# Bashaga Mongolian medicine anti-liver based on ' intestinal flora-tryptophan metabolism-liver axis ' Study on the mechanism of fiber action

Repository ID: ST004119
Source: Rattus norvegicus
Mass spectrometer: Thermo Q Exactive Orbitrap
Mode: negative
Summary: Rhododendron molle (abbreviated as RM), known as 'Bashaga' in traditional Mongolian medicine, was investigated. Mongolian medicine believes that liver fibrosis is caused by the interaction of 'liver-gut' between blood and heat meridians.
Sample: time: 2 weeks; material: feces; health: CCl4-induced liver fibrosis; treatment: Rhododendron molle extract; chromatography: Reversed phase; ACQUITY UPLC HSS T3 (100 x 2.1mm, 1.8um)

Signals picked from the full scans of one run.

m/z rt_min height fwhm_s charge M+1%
134.8513 11.57 3.6e4 26 - -
527.2836 11.61 3.1e5 9 - -
236.8167 11.61 2.6e5 24 - -
467.2831 11.61 2.5e5 9 - -
138.8890 11.61 2.5e5 17 - -
539.3042 11.61 2.2e5 13 - -
528.2420 11.61 1.9e5 11 - -
230.9008 11.61 1.1e5 32 - -
118.8984 11.61 9.0e4 21 - -
295.2277 11.61 8.4e4 8 - -
367.1583 11.61 7.6e4 6 - -
218.8245 11.61 7.5e4 15 - -
553.3203 11.61 6.6e4 6 - -
171.8305 11.61 5.8e4 19 - -
152.8855 11.61 3.8e4 26 - -
102.9307 11.65 4.5e5 36 - -
428.3169 11.65 3.9e5 9 - -
494.2579 11.65 3.6e5 17 1 40
643.5259 11.65 3.2e5 9 - -
587.5001 11.65 2.7e5 11 1 40
545.2938 11.65 2.5e5 19 - -
146.9207 11.65 2.5e5 11 - -
411.3843 11.65 2.1e5 28 - -
176.8424 11.65 2.1e5 32 - -
116.9232 11.65 1.9e5 21 - -
497.2943 11.65 1.8e5 26 - -
589.4473 11.65 1.6e5 21 - -
598.5158 11.65 1.5e5 17 - -
481.2988 11.65 1.4e5 11 - -
145.9257 11.65 1.4e5 49 - -
771.6449 11.65 1.3e5 30 1 73
194.9051 11.65 1.3e5 9 - -
146.9266 11.65 1.2e5 36 - -
187.9410 11.65 1.1e5 11 - -
301.0332 11.65 9.5e4 21 - -
178.8143 11.65 4.5e4 28 - -
120.8954 11.65 3.9e4 17 - -
214.9527 11.65 3.7e4 26 - -
571.4357 11.65 3.4e4 15 - -
362.7143 11.65 3.3e4 19 - -
138.8590 11.65 3.2e4 15 - -
353.1636 11.68 4.5e5 9 - -
115.9237 11.68 4.1e5 86 - -
507.3147 11.68 3.4e5 26 1 33
439.3791 11.68 3.1e5 15 - -
133.9224 11.68 2.6e5 81 - -
321.2104 11.68 1.9e5 71 - -
569.2867 11.68 1.6e5 13 - -
115.9534 11.68 1.5e5 15 - -
115.9139 11.68 1.5e5 32 - -
160.9344 11.68 1.2e5 11 - -
374.1319 11.68 1.1e5 6 - -
136.0253 11.68 1.1e5 11 - -
570.5090 11.68 9.9e4 17 - -
412.3876 11.68 9.7e4 9 - -
129.0124 11.68 7.4e4 30 - -
479.3101 11.68 3.8e4 11 - -
473.3058 11.68 3.5e4 28 - -
537.3251 11.68 3.4e4 17 - -
199.8503 11.72 1.3e5 30 - -
253.7937 11.72 9.9e4 21 - -
180.8394 11.72 8.8e4 28 - -
202.9281 11.72 7.2e4 13 - -
216.8798 11.75 2.9e5 34 - -
457.3286 11.75 2.5e5 15 - -
136.8621 11.75 2.1e5 34 - -
153.8675 11.75 2.0e5 28 - -
198.8637 11.75 1.9e5 17 - -
445.3688 11.75 1.4e5 9 - -
546.2967 11.75 9.4e4 15 - -
409.2266 11.75 8.8e4 15 - -
194.8549 11.75 8.6e4 19 - -
232.8252 11.75 8.4e4 19 - -
161.9162 11.75 3.5e4 15 - -
465.3584 11.79 5.0e5 11 - -
482.3485 11.79 4.8e5 9 1 35
455.3297 11.79 3.1e5 6 - -
115.8857 11.79 1.5e5 11 - -
363.2210 11.79 8.9e4 13 - -
102.9365 11.79 8.3e4 28 - -
198.8313 11.79 8.2e4 11 - -
365.1790 11.79 7.5e4 11 - -
132.9194 11.79 3.9e4 32 - -
227.9061 11.82 7.0e4 36 - -
727.6199 11.82 6.7e4 30 - -
115.9270 11.82 6.3e4 34 - -
525.2882 11.82 6.3e4 21 - -
440.3823 11.82 3.8e4 19 - -
379.1793 11.86 3.0e5 15 - -
146.9207 11.86 2.8e5 11 - -
573.4519 11.86 1.9e5 15 1 51
138.8889 11.86 1.5e5 15 - -
115.9524 11.86 1.5e5 32 - -
589.4799 11.86 1.0e5 9 - -
745.6297 11.86 1.0e5 15 - -
661.5359 11.86 8.9e4 9 - -
100.9596 11.86 8.5e4 13 - -
259.9503 11.86 8.4e4 32 - -
374.8794 11.86 6.7e4 15 - -
378.1564 11.86 3.7e4 15 - -
